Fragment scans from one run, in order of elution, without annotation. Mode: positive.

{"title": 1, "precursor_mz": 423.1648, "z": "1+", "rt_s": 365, "mz": [109.0648, 173.0964, 215.1066, 299.1641, 313.1427, 341.1378, 341.1749, 359.1484, 359.1873, 377.1574, 387.1379, 387.1873, 405.1487, 423.1623], "intensity": [102, 104, 102, 104, 102, 102, 182, 153, 148, 115, 133, 123, 244, 1000]}

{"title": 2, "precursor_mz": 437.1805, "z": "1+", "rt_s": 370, "mz": [255.1379, 299.1290, 313.1440, 341.1385, 345.1689, 355.1538, 355.1884, 359.1512, 373.1646, 377.1617, 391.1748, 401.1541, 419.1683, 437.1868], "intensity": [142, 125, 136, 155, 125, 136, 123, 148, 241, 119, 142, 175, 285, 1000]}

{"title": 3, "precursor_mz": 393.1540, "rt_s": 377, "mz": [255.1378, 269.1545, 287.1273, 301.1442, 311.1644, 315.1594, 329.1379, 329.1751, 347.1484, 347.1865, 357.1697, 375.1429, 375.1812, 393.1519], "intensity": [121, 141, 118, 111, 130, 121, 159, 211, 160, 107, 185, 208, 185, 1000]}

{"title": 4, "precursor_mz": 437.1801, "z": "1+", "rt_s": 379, "mz": [119.0854, 271.1334, 295.1327, 299.1280, 313.1434, 327.1599, 355.1544, 355.1916, 359.1484, 373.1645, 401.2030, 419.1640, 419.2114, 437.1860], "intensity": [142, 136, 124, 128, 150, 138, 161, 126, 131, 189, 154, 250, 129, 1000]}

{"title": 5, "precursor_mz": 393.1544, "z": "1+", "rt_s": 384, "mz": [241.1236, 255.1382, 269.1200, 269.1513, 301.1438, 311.1645, 315.1599, 329.1382, 329.1751, 347.1479, 357.1704, 375.1424, 375.1816, 393.1522], "intensity": [102, 104, 103, 106, 104, 137, 106, 123, 179, 104, 160, 189, 224, 1000]}

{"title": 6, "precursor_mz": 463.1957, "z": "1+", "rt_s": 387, "mz": [105.0701, 109.0649, 121.1013, 157.1013, 297.1480, 339.1595, 353.1755, 385.1643, 399.1808, 409.1649, 417.1912, 427.1755, 445.1887, 463.1993], "intensity": [94, 114, 95, 92, 96, 109, 101, 93, 100, 106, 108, 139, 263, 1000]}

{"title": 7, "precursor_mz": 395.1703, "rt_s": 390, "mz": [157.1009, 229.1230, 243.1394, 257.1178, 271.1332, 285.1485, 289.1439, 317.1389, 331.1540, 349.1653, 359.1490, 377.1584, 378.1614, 395.1732], "intensity": [227, 262, 265, 256, 264, 269, 230, 317, 505, 249, 331, 496, 279, 1000]}

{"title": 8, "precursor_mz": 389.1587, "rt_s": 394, "mz": [237.1277, 283.1343, 283.1693, 311.1284, 325.1474, 325.1796, 327.1581, 329.1758, 343.1542, 343.1914, 353.1745, 371.1459, 371.1894, 389.1578], "intensity": [38, 41, 39, 42, 47, 57, 48, 36, 64, 36, 48, 100, 73, 1000]}

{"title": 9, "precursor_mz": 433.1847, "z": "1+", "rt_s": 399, "mz": [95.0493, 95.0857, 97.0649, 107.0856, 173.0962, 281.1531, 295.1694, 309.1489, 355.1541, 369.1705, 387.1802, 397.2023, 401.1590, 415.1727], "intensity": [381, 399, 393, 365, 468, 395, 353, 407, 409, 489, 442, 383, 433, 1000]}

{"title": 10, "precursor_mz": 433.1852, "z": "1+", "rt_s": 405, "mz": [107.0860, 187.1122, 267.1383, 309.1507, 323.1650, 327.1606, 351.1960, 369.1668, 371.1854, 387.1820, 397.2033, 401.1627, 415.1710, 433.1911], "intensity": [48, 49, 49, 47, 51, 56, 53, 79, 53, 64, 59, 57, 113, 1000]}

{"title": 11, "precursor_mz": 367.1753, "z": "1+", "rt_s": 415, "mz": [187.1118, 201.1277, 243.1390, 257.1535, 271.1335, 285.1485, 289.1439, 303.1591, 321.1693, 331.1542, 332.1565, 349.1646, 350.1672, 367.1785], "intensity": [222, 223, 351, 208, 227, 305, 321, 498, 280, 330, 295, 548, 272, 1000]}

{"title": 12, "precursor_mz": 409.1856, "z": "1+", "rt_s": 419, "mz": [123.0805, 133.1010, 243.1376, 271.1331, 285.1484, 303.1592, 313.1436, 327.1588, 331.1531, 345.1698, 363.1806, 373.1614, 374.1653, 391.1748], "intensity": [477, 463, 508, 450, 513, 443, 626, 539, 643, 1000, 553, 661, 473, 999]}

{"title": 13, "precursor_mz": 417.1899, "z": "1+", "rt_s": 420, "mz": [119.0857, 123.0419, 123.0806, 137.0587, 353.1745, 357.1690, 371.1855, 373.2015, 381.1678, 385.1255, 399.1398, 399.1813, 408.1372, 417.1905], "intensity": [61, 51, 48, 52, 56, 47, 87, 60, 74, 58, 69, 121, 48, 1000]}

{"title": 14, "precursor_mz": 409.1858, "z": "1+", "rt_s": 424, "mz": [177.0907, 215.1071, 237.1104, 243.1381, 271.1331, 285.1485, 313.1426, 327.1587, 331.1535, 345.1693, 373.1637, 374.1655, 391.1742, 392.1779], "intensity": [402, 345, 383, 470, 354, 533, 440, 395, 582, 524, 515, 474, 1000, 400]}

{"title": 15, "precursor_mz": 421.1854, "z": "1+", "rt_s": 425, "mz": [121.1013, 133.1010, 187.1120, 315.1592, 343.1544, 357.1691, 357.2071, 375.1802, 385.1576, 385.2097, 389.1592, 403.1710, 403.2143, 421.1906], "intensity": [81, 90, 84, 88, 85, 125, 88, 107, 111, 106, 106, 151, 98, 1000]}

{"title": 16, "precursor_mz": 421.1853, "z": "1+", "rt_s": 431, "mz": [93.0699, 121.1013, 123.0803, 159.1168, 241.1223, 325.1439, 343.1541, 357.1686, 357.2071, 375.1777, 385.1627, 385.2064, 403.1706, 421.1891], "intensity": [91, 94, 98, 89, 93, 111, 97, 136, 102, 104, 96, 104, 199, 1000]}

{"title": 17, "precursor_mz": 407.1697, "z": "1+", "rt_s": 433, "mz": [121.1012, 171.1169, 239.1434, 241.1217, 283.1326, 315.1594, 343.1534, 343.1880, 361.1645, 371.1860, 375.1424, 389.1523, 389.2012, 407.1675], "intensity": [85, 99, 89, 85, 88, 88, 100, 117, 116, 131, 128, 135, 170, 1000]}

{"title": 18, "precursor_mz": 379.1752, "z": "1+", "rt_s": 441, "mz": [227.1431, 255.1391, 273.1478, 283.1324, 287.1637, 301.1435, 315.1588, 319.1530, 333.1693, 343.1535, 361.1613, 361.2035, 362.1637, 379.1731], "intensity": [179, 173, 180, 176, 186, 240, 279, 220, 240, 216, 328, 233, 187, 1000]}

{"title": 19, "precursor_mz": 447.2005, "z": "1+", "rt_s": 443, "mz": [109.0649, 145.1010, 159.1166, 171.1171, 173.0959, 337.1783, 351.1601, 355.1900, 383.1842, 401.1953, 411.1784, 415.1747, 429.1825, 429.2324], "intensity": [836, 756, 634, 638, 644, 642, 666, 724, 763, 648, 591, 782, 1000, 673]}

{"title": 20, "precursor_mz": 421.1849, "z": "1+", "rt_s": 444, "mz": [105.0699, 119.0854, 203.1066, 297.1489, 311.1644, 343.1536, 357.1692, 361.1650, 375.1804, 385.1626, 385.2021, 389.1586, 403.1692, 421.1834], "intensity": [83, 89, 84, 116, 84, 99, 104, 93, 88, 88, 109, 86, 166, 1000]}

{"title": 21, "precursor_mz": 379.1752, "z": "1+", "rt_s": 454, "mz": [157.1015, 171.1172, 255.1387, 273.1490, 301.1429, 315.1593, 319.1535, 333.1694, 343.1547, 343.1872, 361.1633, 361.2018, 362.1671, 379.1779], "intensity": [183, 194, 208, 181, 243, 309, 220, 271, 191, 184, 345, 207, 200, 1000]}

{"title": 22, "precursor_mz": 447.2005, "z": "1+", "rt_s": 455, "mz": [95.0492, 95.0855, 97.0649, 107.0855, 109.0651, 145.1013, 161.0972, 215.1062, 281.1539, 300.1540, 341.1748, 383.1838, 411.1779, 429.1859], "intensity": [513, 424, 431, 533, 448, 445, 426, 521, 444, 468, 446, 602, 433, 1000]}

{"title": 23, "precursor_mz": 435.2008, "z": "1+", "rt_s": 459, "mz": [97.0648, 109.0646, 119.0857, 123.0805, 133.1009, 159.1167, 177.0903, 243.1374, 311.1643, 353.1747, 371.1856, 375.1790, 399.1796, 417.1886], "intensity": [470, 484, 394, 615, 540, 400, 399, 412, 479, 457, 471, 458, 534, 1000]}

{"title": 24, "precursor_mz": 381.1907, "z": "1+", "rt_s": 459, "mz": [123.0805, 209.0785, 243.1377, 257.1544, 285.1485, 299.1649, 303.1590, 317.1749, 335.1857, 345.1699, 346.1714, 363.1798, 364.1849, 381.1960], "intensity": [252, 298, 236, 238, 219, 219, 302, 361, 217, 228, 337, 325, 403, 1000]}

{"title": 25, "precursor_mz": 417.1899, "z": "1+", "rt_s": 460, "mz": [105.0700, 121.1009, 123.0420, 123.0803, 137.0572, 157.1011, 173.0961, 225.1270, 311.1637, 353.1739, 371.1854, 381.2071, 399.1779, 417.1896], "intensity": [44, 44, 56, 61, 44, 67, 47, 48, 44, 51, 48, 44, 107, 1000]}

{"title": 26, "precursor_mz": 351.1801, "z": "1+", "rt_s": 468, "mz": [123.0807, 185.1325, 259.1706, 269.1535, 273.1480, 287.1642, 291.1588, 293.1363, 305.1744, 315.1596, 333.1694, 333.2065, 334.1723, 351.1783], "intensity": [186, 202, 188, 204, 234, 350, 244, 454, 322, 214, 397, 174, 225, 1000]}

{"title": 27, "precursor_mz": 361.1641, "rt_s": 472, "mz": [97.0649, 241.1225, 255.1386, 269.1537, 283.1334, 297.1486, 297.1850, 301.1441, 315.1593, 315.1960, 325.1802, 343.1540, 343.1907, 361.1625], "intensity": [81, 78, 72, 90, 79, 83, 83, 73, 100, 83, 86, 161, 118, 1000]}

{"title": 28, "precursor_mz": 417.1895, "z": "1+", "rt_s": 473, "mz": [97.0650, 107.0856, 109.0648, 121.1014, 123.0420, 137.0580, 157.1014, 173.1324, 355.1881, 381.2075, 385.1626, 399.1765, 399.2188, 417.1898], "intensity": [62, 58, 60, 67, 96, 80, 51, 59, 49, 54, 56, 95, 54, 1000]}

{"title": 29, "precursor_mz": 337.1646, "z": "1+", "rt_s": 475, "mz": [107.0856, 175.1119, 231.1387, 235.1327, 259.1347, 273.1502, 273.1833, 277.1441, 291.1588, 301.1434, 301.1797, 319.1537, 319.1902, 337.1625], "intensity": [224, 209, 238, 268, 282, 260, 261, 229, 244, 270, 238, 462, 320, 1000]}

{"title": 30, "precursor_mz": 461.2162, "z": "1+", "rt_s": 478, "mz": [95.0856, 97.0647, 119.0860, 123.0420, 123.0804, 133.1007, 145.1007, 157.1009, 161.0962, 189.0903, 191.1058, 383.1847, 397.2003, 443.2054], "intensity": [675, 657, 609, 944, 641, 553, 607, 516, 554, 526, 558, 625, 553, 1000]}

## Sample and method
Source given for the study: environmental samples
Mass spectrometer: Q Exactive
Sample: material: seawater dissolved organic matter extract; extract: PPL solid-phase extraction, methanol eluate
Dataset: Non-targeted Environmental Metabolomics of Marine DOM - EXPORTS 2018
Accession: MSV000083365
